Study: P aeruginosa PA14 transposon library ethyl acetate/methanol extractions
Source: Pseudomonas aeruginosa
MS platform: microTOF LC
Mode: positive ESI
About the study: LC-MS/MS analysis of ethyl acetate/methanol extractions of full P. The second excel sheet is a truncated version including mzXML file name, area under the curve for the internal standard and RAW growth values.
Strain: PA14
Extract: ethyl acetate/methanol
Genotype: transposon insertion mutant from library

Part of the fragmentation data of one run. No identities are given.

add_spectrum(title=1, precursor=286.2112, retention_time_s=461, moz=[158.0937, 159.0707, 162.0656, 173.0962, 175.0681, 176.0729, 184.0833, 185.0792, 186.0562, 187.0571, 188.0786, 189.0981, 198.0908, 199.0608, 201.0804, 202.0849, 211.0903, 229.1203], intensity=[23, 26, 19, 18, 60, 17, 20, 32, 100, 14, 14, 24, 28, 23, 28, 18, 20, 18])

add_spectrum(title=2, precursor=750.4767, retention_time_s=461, moz=[158.9646, 215.0352, 243.1350, 256.9728, 331.1521, 367.1576, 383.0699, 489.2062, 617.5408, 631.4323, 653.3275, 654.3094, 667.2369, 693.3616, 695.3694, 696.3889, 709.3832, 710.3881, 711.3831, 712.1501, 712.3860], intensity=[4, 6, 3, 4, 3, 4, 3, 3, 2, 5, 6, 4, 3, 12, 4, 4, 100, 37, 30, 2, 15])

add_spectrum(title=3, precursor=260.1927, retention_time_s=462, moz=[133.0501, 146.0651, 147.0667, 159.0691, 161.0448, 162.0574, 175.0701, 176.0692, 188.0742, 190.0814, 200.1157, 202.0940, 216.1114, 258.1518], intensity=[15, 13, 28, 11, 20, 17, 100, 13, 13, 12, 10, 21, 15, 14])

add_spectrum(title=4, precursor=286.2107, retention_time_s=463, moz=[146.0638, 147.0611, 158.0658, 175.0683, 176.0861, 184.0747, 186.0589, 187.0644, 189.0896, 201.0804, 244.1797, 284.2047, 284.3181], intensity=[26, 16, 17, 78, 20, 29, 100, 38, 22, 15, 22, 26, 30])

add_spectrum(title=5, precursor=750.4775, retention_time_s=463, moz=[251.0806, 402.3058, 431.1097, 434.1192, 441.3071, 442.3072, 489.1921, 615.4887, 653.3151, 654.3256, 693.3415, 694.3320, 695.3699, 706.0159, 709.0402, 709.1915, 709.3824, 710.3887, 711.3880, 712.3836], intensity=[6, 5, 4, 3, 3, 8, 4, 5, 18, 3, 15, 5, 5, 3, 2, 3, 100, 56, 34, 12])

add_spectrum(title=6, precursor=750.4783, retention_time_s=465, moz=[269.1087, 287.1891, 312.0980, 345.1347, 390.1384, 441.3339, 473.1412, 503.2058, 631.4180, 693.3482, 694.3707, 709.3847, 710.0864, 710.3885, 710.7405, 711.3792, 712.3800, 712.8289], intensity=[4, 4, 4, 6, 6, 5, 4, 6, 7, 7, 10, 100, 4, 48, 3, 48, 19, 2])

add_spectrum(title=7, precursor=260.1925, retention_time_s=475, moz=[146.0603, 158.0651, 175.0666, 186.0797, 187.1044, 188.0731, 258.1481], intensity=[19, 14, 100, 20, 18, 38, 36])

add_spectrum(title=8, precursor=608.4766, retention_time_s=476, moz=[122.1018, 141.1007, 333.0556, 487.3870, 565.2765, 583.4545, 605.4126], intensity=[58, 67, 53, 100, 58, 56, 81])

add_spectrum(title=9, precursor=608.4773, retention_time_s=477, moz=[91.0605, 158.9720, 215.1277, 269.2436, 335.0945, 402.9565, 439.3124, 605.4017], intensity=[100, 73, 61, 76, 64, 88, 70, 82])

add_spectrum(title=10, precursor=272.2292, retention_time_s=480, moz=[146.0575, 159.0702, 166.0655, 172.0768, 184.0776, 186.0859, 187.1046, 270.1879], intensity=[20, 100, 18, 29, 64, 14, 17, 75])

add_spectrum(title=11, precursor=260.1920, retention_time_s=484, moz=[146.0650, 147.0651, 159.0683, 162.0581, 172.0822, 174.0611, 175.0663, 176.0715, 186.0642, 188.0709, 189.0799, 202.0840, 258.1377], intensity=[29, 53, 52, 39, 31, 27, 100, 53, 44, 64, 49, 33, 25])

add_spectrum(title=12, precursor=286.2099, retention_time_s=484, moz=[146.0684, 147.0682, 150.9742, 158.0650, 159.0683, 175.0665, 176.0818, 186.0620, 187.0694, 188.0764, 190.0892, 214.0911, 215.0902, 240.1810, 284.3512], intensity=[17, 23, 12, 12, 14, 25, 14, 100, 11, 25, 16, 17, 9, 12, 6])

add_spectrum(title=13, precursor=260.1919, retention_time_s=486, moz=[144.0765, 147.0700, 159.0682, 160.0747, 162.0484, 172.0737, 175.0665, 176.0720, 186.0663, 188.0732, 258.1478], intensity=[20, 24, 23, 20, 20, 28, 100, 26, 37, 37, 17])

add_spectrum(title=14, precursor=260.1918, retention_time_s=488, moz=[93.0602, 146.0651, 158.0732, 162.0568, 175.0686, 186.0509, 187.0609, 191.1807, 258.1466, 258.1808], intensity=[29, 31, 17, 20, 100, 27, 26, 24, 15, 13])

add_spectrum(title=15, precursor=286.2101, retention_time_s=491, moz=[76.0783, 104.0538, 130.0673, 146.0676, 159.0721, 160.0756, 172.0717, 175.0653, 176.0861, 183.0815, 184.0862, 186.0617, 187.0616, 188.0775, 189.0896, 197.0872, 198.0907, 202.0893, 284.3093], intensity=[17, 18, 22, 34, 23, 19, 20, 100, 27, 23, 15, 63, 43, 38, 18, 24, 22, 23, 28])

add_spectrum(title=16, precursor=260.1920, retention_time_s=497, moz=[146.0889, 147.0690, 159.0731, 175.0664, 176.0662, 188.0744, 189.0810, 202.0941, 212.1011], intensity=[21, 26, 14, 100, 22, 12, 12, 14, 14])

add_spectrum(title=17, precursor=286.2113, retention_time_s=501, moz=[146.0503, 159.0805, 172.0840, 174.0546, 175.0652, 184.0844, 186.0609, 187.0627, 188.0892, 189.0732, 200.0753, 202.1042, 216.0939, 241.2418], intensity=[28, 35, 26, 30, 100, 34, 58, 31, 20, 25, 15, 23, 22, 33])

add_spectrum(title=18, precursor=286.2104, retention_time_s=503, moz=[130.0310, 144.0468, 147.0767, 159.0772, 172.0747, 174.0596, 175.0635, 176.0720, 177.0771, 184.0748, 186.0565, 198.0908, 200.1055, 214.1015, 216.1021, 242.1521, 268.1686, 284.2049, 284.3338], intensity=[40, 37, 38, 69, 27, 37, 100, 44, 22, 33, 80, 40, 31, 27, 23, 30, 44, 28, 38])

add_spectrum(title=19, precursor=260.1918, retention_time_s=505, moz=[80.9512, 91.0604, 146.0618, 147.0723, 148.0671, 158.0571, 159.0764, 160.0829, 162.0567, 174.0660, 175.0656, 186.0730, 187.1002, 188.0710, 207.0892, 230.1431, 258.1526, 258.3017], intensity=[7, 8, 10, 9, 7, 10, 9, 9, 6, 7, 100, 15, 17, 15, 13, 6, 10, 12])

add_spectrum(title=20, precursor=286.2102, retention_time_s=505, moz=[146.0651, 147.0760, 158.0651, 159.0684, 162.0567, 173.0703, 174.0590, 175.0674, 176.0684, 184.0756, 185.0697, 186.0564, 186.9998, 187.0590, 188.0689, 198.0899, 202.0840, 214.1285, 215.8669, 225.1231, 284.1927, 284.3325], intensity=[16, 43, 33, 20, 60, 19, 22, 75, 60, 64, 25, 100, 31, 52, 58, 25, 18, 24, 37, 20, 19, 51])

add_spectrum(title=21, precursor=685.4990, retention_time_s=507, moz=[139.9151, 158.9806, 178.9139, 211.0995, 216.9273, 217.1151, 226.9544, 231.1023, 262.9954, 440.2195, 459.8972, 497.2751, 552.3550, 575.5700, 608.3987, 609.4096, 615.8422, 683.6031], intensity=[51, 43, 49, 53, 47, 59, 88, 47, 51, 92, 49, 98, 78, 45, 59, 39, 65, 100])

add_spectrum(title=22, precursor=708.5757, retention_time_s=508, moz=[90.9798, 106.9539, 224.9519, 226.9604, 242.9362, 363.2109, 365.1693, 374.1646, 383.1440, 439.2045, 440.2043, 441.2133, 495.2683, 495.4716, 496.2743, 551.3300, 552.3319, 607.3959, 608.3915, 609.4033, 663.4583, 664.4668], intensity=[4, 5, 6, 6, 4, 8, 4, 4, 12, 49, 9, 6, 100, 5, 28, 86, 19, 63, 16, 8, 31, 14])

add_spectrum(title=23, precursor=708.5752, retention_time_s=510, moz=[158.9732, 226.9551, 230.9386, 367.0735, 383.1505, 391.9676, 439.2132, 441.2419, 457.2237, 460.7880, 495.2697, 495.4923, 496.2733, 551.3342, 552.3248, 553.3505, 607.4000, 608.4096, 652.8289, 663.4571, 664.4548, 705.5275], intensity=[8, 7, 6, 7, 11, 6, 46, 6, 6, 6, 100, 6, 49, 58, 20, 8, 54, 29, 8, 44, 23, 9])

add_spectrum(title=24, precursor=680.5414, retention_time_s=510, moz=[308.1145, 330.1913, 383.1469, 406.9360, 439.2044, 440.2249, 441.2017, 442.2198, 459.9810, 495.2681, 496.2718, 510.7858, 513.2811, 551.3370, 552.3323, 607.3982, 608.4096, 609.4109, 637.7706, 639.5587, 663.4428, 664.4594], intensity=[14, 7, 49, 7, 35, 20, 9, 7, 10, 100, 25, 8, 10, 75, 15, 86, 31, 9, 13, 8, 29, 25])

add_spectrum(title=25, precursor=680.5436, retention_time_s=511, moz=[181.1035, 211.0998, 363.1704, 383.1469, 384.1457, 419.2290, 439.2095, 440.2059, 441.2006, 495.2716, 496.2643, 497.2812, 502.1646, 511.2745, 551.3309, 552.3339, 553.3428, 607.3978, 608.4033, 609.4210, 663.4643, 664.4611], intensity=[9, 6, 9, 29, 9, 7, 98, 19, 11, 100, 40, 12, 11, 6, 95, 31, 12, 88, 22, 7, 29, 17])

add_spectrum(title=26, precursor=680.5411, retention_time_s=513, moz=[226.9538, 233.1216, 251.0399, 328.0844, 345.1574, 364.1824, 383.1496, 430.9099, 439.2055, 440.2157, 441.2188, 495.2666, 496.2701, 496.7906, 497.2880, 551.3348, 552.3335, 553.3438, 607.3947, 608.3994, 663.4651, 664.4524], intensity=[8, 13, 11, 6, 8, 6, 21, 5, 38, 36, 11, 100, 42, 6, 18, 63, 21, 6, 39, 22, 33, 14])

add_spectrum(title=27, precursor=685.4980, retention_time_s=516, moz=[384.1558, 474.4174, 552.3906, 609.3975, 610.4125, 683.4362], intensity=[100, 79, 91, 42, 88, 58])
